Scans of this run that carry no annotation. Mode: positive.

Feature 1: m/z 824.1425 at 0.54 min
strong (>30%): 186.091 203.118
medium (5-30%): 160.075 174.091 187.094 204.121 622.027
weak (<5%): 175.093 203.055 644.016

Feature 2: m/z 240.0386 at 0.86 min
strong (>30%): 111.005 120.007 129.017 139.002 157.049
medium (5-30%): 101.997 115.039 133.048 157.012 158.995

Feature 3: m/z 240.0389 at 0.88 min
strong (>30%): 111.005 120.007 139.001
medium (5-30%): 107.018 129.017 133.049 143.007 157.013 157.049 177.006

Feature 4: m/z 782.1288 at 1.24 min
strong (>30%): 144.080
medium (5-30%): 145.084 161.107 622.029
weak (<5%): 162.110 623.032

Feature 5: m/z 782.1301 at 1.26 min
strong (>30%): 144.080
medium (5-30%): 145.084 161.107 622.027
weak (<5%): 162.110

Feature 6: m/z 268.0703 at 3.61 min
strong (>30%): 120.008 157.049
medium (5-30%): 111.003 115.040 129.018 133.049 134.004 139.002 143.007 158.996

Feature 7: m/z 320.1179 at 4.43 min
strong (>30%): 123.043
medium (5-30%): 124.049 136.020 137.060 167.992 176.012 233.074 288.013 302.028
weak (<5%): 167.015

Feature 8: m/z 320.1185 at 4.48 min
strong (>30%): 123.044 167.992 233.073
medium (5-30%): 124.048 165.977 166.985 176.016 194.043 222.112 288.014

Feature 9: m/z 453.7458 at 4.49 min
strong (>30%): 453.744
medium (5-30%): 85.027 129.054 145.102 157.100 253.190 382.179 382.679 414.333 415.340

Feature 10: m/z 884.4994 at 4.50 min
strong (>30%): 884.503
medium (5-30%): 253.196
weak (<5%): 114.092 129.056 145.048 147.064 271.203 414.333 415.340 738.426

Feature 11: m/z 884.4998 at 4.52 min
strong (>30%): 884.503
weak (<5%): 884.363

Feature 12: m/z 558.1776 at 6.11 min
strong (>30%): 147.043
medium (5-30%): 148.045 263.053 266.105 292.080 369.096 412.142 438.117
weak (<5%): 413.138 558.173

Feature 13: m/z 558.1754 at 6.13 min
strong (>30%): 147.043
medium (5-30%): 119.049 148.045 263.055 292.081 369.102 383.118 412.139 413.147

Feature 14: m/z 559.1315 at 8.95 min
strong (>30%): 559.132
medium (5-30%): 301.058 357.069
weak (<5%): 223.063 224.062 225.053 285.013 287.005 299.064 300.064

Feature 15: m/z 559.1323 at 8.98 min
strong (>30%): 559.131
medium (5-30%): 223.064 225.056 286.012 301.057 357.066
weak (<5%): 224.063 227.039 287.008 299.062

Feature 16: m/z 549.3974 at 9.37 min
strong (>30%): 427.357 428.361
medium (5-30%): 109.099 149.131 161.132 189.127 283.207 359.296 409.345 546.484

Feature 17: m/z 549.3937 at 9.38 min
strong (>30%): 189.128 427.357 428.360
medium (5-30%): 95.087 109.100 201.126 283.204 359.286 409.344 410.357

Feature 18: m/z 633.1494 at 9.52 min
strong (>30%): 633.150
medium (5-30%): 223.063 225.060 285.009 287.007 299.061 301.057 355.068 356.069 357.068

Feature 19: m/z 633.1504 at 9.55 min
strong (>30%): 633.150
medium (5-30%): 223.063 225.057 287.007 299.061 301.060 355.069 356.070 357.066
weak (<5%): 285.012

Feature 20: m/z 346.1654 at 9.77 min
strong (>30%): 167.992 208.025
medium (5-30%): 95.086 109.101 123.116 137.131 168.995 169.990 234.037 346.165

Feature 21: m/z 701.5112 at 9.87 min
strong (>30%): 184.073 575.503 576.510
medium (5-30%): 124.998 183.039 263.237 337.271 339.289 577.514 603.537

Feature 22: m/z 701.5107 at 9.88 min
strong (>30%): 184.073 575.501
medium (5-30%): 185.076 239.235 245.226 337.271 576.508 577.516 603.533
weak (<5%): 95.086

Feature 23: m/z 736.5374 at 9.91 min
strong (>30%): 736.535
weak (<5%): 184.072 185.078 733.562

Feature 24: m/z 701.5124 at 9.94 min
strong (>30%): 184.073 575.503 576.506
medium (5-30%): 183.043 313.273 337.275 577.511 698.452 698.948 699.450

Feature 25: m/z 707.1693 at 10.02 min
strong (>30%): 707.169
medium (5-30%): 184.072 223.063 355.070 356.070 357.066
weak (<5%): 299.061 301.058 359.026 361.026

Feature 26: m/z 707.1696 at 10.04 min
strong (>30%): 707.169
medium (5-30%): 355.070 357.067
weak (<5%): 184.072 223.064 299.062 301.059 356.071 359.027 361.027

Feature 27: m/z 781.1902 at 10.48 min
strong (>30%): 184.072 781.190
medium (5-30%): 223.064 299.060 301.057 355.070 356.066 357.066 359.028 371.099

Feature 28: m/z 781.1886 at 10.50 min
strong (>30%): 781.188
medium (5-30%): 184.073 223.063 299.061 300.062 301.059 355.069 356.070 357.067 359.029

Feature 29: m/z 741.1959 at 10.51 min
strong (>30%): 167.054 239.095 299.062 359.028
medium (5-30%): 149.044 225.041 300.060 355.070 360.028 415.037

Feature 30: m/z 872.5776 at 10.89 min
strong (>30%): 872.576
medium (5-30%): 850.076
weak (<5%): 190.899 475.289 577.514 591.486 869.725 870.728

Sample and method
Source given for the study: food metagenome
MS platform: maXis
Preparation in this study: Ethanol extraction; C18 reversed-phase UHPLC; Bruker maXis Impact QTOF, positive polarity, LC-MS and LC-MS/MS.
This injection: setting: Amazon food; food: Tupiro; extract: ethanol; method: C18 RP-UHPLC, maXis Impact, positive mode; material: food
Dataset: UrbanizationGradient Foods
MassIVE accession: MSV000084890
